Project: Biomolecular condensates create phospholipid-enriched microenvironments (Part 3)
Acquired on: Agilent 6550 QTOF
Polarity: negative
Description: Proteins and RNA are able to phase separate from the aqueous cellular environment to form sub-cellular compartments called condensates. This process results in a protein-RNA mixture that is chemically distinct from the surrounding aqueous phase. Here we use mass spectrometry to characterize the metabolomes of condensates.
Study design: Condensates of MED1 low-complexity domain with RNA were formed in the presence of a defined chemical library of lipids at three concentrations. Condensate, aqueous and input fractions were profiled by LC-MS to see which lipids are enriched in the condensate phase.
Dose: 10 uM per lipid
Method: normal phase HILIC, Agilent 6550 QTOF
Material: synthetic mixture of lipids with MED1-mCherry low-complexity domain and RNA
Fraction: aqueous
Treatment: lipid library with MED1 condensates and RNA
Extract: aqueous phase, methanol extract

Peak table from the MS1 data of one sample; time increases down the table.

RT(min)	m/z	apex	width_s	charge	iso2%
1.25	982.992	2.9e4	12	-	-
1.25	115.921	2.3e4	4	-	-
1.25	392.136	2.1e4	6	-	-
1.25	239.058	1.2e4	6	-	-
1.27	452.031	1.4e4	6	-	-
1.27	365.139	1.1e4	4	-	-
1.27	225.080	9.5e3	5	-	-
1.29	130.993	3.9e4	8	-	-
1.29	664.307	3.5e4	6	-	-
1.29	737.328	3.5e4	6	-	-
1.29	442.156	3.2e4	4	-	-
1.29	283.945	3.1e4	6	-	-
1.29	80.917	2.9e4	6	-	-
1.29	276.994	2.7e4	9	-	-
1.29	244.990	2.6e4	9	-	-
1.29	309.002	2.6e4	7	-	-
1.29	259.003	2.4e4	5	-	-
1.29	326.992	2.2e4	11	-	-
1.29	192.992	2.1e4	9	-	-
1.29	180.034	2.0e4	5	-	-
1.29	1195.527	2.0e4	4	-	-
1.29	294.986	2.0e4	8	-	-
1.29	213.043	1.9e4	7	-	-
1.29	408.999	1.7e4	8	-	-
1.29	180.990	1.7e4	9	-	-
1.29	226.002	1.5e4	5	-	-
1.29	423.012	1.4e4	7	-	-
1.29	307.006	1.3e4	5	-	-
1.29	343.006	1.3e4	8	-	-
1.29	555.018	1.2e4	5	-	-
1.29	197.010	1.1e4	7	-	-
1.29	517.018	1.1e4	5	-	-
1.29	469.018	1.0e4	6	-	-
1.29	519.019	9.6e3	4	-	-
1.29	573.017	9.5e3	4	-	-
1.29	501.022	9.2e3	4	-	-
1.30	963.279	4.7e4	5	1	-
1.30	185.026	4.5e4	7	-	-
1.30	200.003	3.9e4	6	-	-
1.30	608.245	3.9e4	7	1	-
1.30	935.980	3.8e4	6	-	-
1.30	637.304	3.8e4	14	1	-
1.30	183.033	3.3e4	8	-	-
1.30	174.005	3.1e4	5	-	-
1.30	164.002	2.9e4	5	-	-
1.30	226.989	2.7e4	5	-	-
1.30	140.987	2.4e4	5	-	-
1.30	99.986	2.3e4	4	-	-
1.30	283.112	2.3e4	5	-	-
1.30	78.919	2.1e4	5	-	-
1.30	580.215	2.1e4	6	-	-
1.30	373.010	2.1e4	11	-	-
1.30	175.061	2.1e4	5	-	-
1.30	175.982	2.0e4	4	-	-
1.30	359.002	1.8e4	9	-	-
1.30	341.008	1.7e4	10	-	-
1.30	138.984	1.7e4	15	-	-
1.30	182.010	1.5e4	6	-	-
1.30	355.012	1.5e4	6	-	-
1.30	405.014	1.4e4	8	-	-
1.30	201.995	1.3e4	4	-	-
1.30	242.990	1.3e4	5	-	-
1.30	367.011	1.3e4	5	-	-
1.30	305.215	1.3e4	4	-	-
1.30	255.089	1.2e4	6	-	-
1.30	381.015	1.2e4	4	-	-
1.30	198.077	1.2e4	4	-	-
1.30	455.015	1.2e4	6	-	-
1.30	401.015	1.2e4	6	-	-
1.30	581.020	1.2e4	5	-	-
1.30	374.015	1.1e4	6	-	-
1.30	417.015	1.1e4	4	-	-
1.30	334.011	1.1e4	4	-	-
1.30	225.004	1.1e4	5	-	-
1.30	387.015	1.1e4	5	-	-
1.30	537.020	1.1e4	5	-	-
1.30	531.022	1.1e4	5	-	-
1.30	601.027	1.1e4	5	-	-
1.30	285.006	1.1e4	4	-	-
1.30	485.016	1.1e4	5	-	-
1.30	447.022	1.0e4	5	-	-
1.30	499.023	1.0e4	5	-	-
1.30	595.026	1.0e4	4	-	-
1.30	479.018	1.0e4	5	-	-
1.30	523.014	1.0e4	4	-	-
1.30	357.009	1.0e4	4	-	-
1.30	497.022	1.0e4	4	-	-
1.30	619.026	9.9e3	5	-	-
1.30	645.025	9.7e3	5	-	-
1.30	631.021	9.7e3	4	-	-
1.30	435.021	9.6e3	5	-	-
1.30	375.014	9.6e3	4	-	-
1.30	575.025	9.3e3	4	-	-
1.30	331.012	9.1e3	5	-	-
1.30	695.026	9.0e3	4	-	-
1.30	424.019	8.8e3	4	-	-
1.32	490.985	4.5e4	4	-	-
1.32	199.061	4.2e4	6	-	-
1.32	427.992	3.5e4	4	-	-
1.32	724.976	3.3e4	5	-	-
